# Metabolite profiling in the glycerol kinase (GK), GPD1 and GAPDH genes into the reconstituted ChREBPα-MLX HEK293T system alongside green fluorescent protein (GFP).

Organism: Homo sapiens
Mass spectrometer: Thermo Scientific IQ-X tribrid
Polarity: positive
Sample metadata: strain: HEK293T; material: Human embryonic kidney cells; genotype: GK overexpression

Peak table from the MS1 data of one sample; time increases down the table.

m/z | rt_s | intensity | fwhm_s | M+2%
313.115 | 430 | 3.0e5 | 8 | -
148.043 | 430 | 2.0e5 | 8 | -
351.069 | 430 | 1.5e5 | 8 | -
239.070 | 430 | 1.5e5 | 9 | -
310.036 | 430 | 1.5e5 | 6 | -
116.076 | 430 | 1.4e5 | 8 | -
261.156 | 430 | 1.0e5 | 8 | -
294.062 | 430 | 8.8e4 | 6 | -
116.066 | 430 | 8.7e4 | 9 | -
385.172 | 430 | 8.6e4 | 14 | -
304.151 | 430 | 7.6e4 | 9 | -
265.086 | 430 | 5.5e4 | 6 | -
513.127 | 430 | 5.5e4 | 6 | -
116.077 | 430 | 5.5e4 | 9 | -
203.103 | 430 | 5.2e4 | 6 | -
373.173 | 430 | 5.2e4 | 12 | -
295.042 | 430 | 4.7e4 | 9 | -
117.068 | 430 | 4.4e4 | 9 | -
228.117 | 430 | 4.2e4 | 8 | -
307.114 | 430 | 4.0e4 | 6 | -
164.092 | 430 | 4.0e4 | 9 | -
254.070 | 430 | 3.7e4 | 6 | -
165.114 | 430 | 3.4e4 | 9 | -
332.146 | 430 | 3.3e4 | 9 | -
326.075 | 430 | 3.1e4 | 6 | -
219.098 | 431 | 6.4e5 | 8 | -
191.103 | 431 | 4.7e5 | 6 | -
130.050 | 431 | 3.0e5 | 12 | -
192.040 | 431 | 2.8e5 | 8 | -
276.048 | 431 | 2.5e5 | 8 | -
110.071 | 431 | 2.3e5 | 5 | -
810.133 | 431 | 1.8e5 | 9 | -
260.074 | 431 | 1.6e5 | 6 | -
170.048 | 431 | 1.4e5 | 6 | -
327.131 | 431 | 1.3e5 | 8 | -
433.205 | 431 | 1.1e5 | 8 | -
362.168 | 431 | 6.8e4 | 6 | -
77.282 | 431 | 5.5e4 | 9 | -
266.124 | 431 | 5.3e4 | 6 | -
222.098 | 431 | 5.0e4 | 21 | -
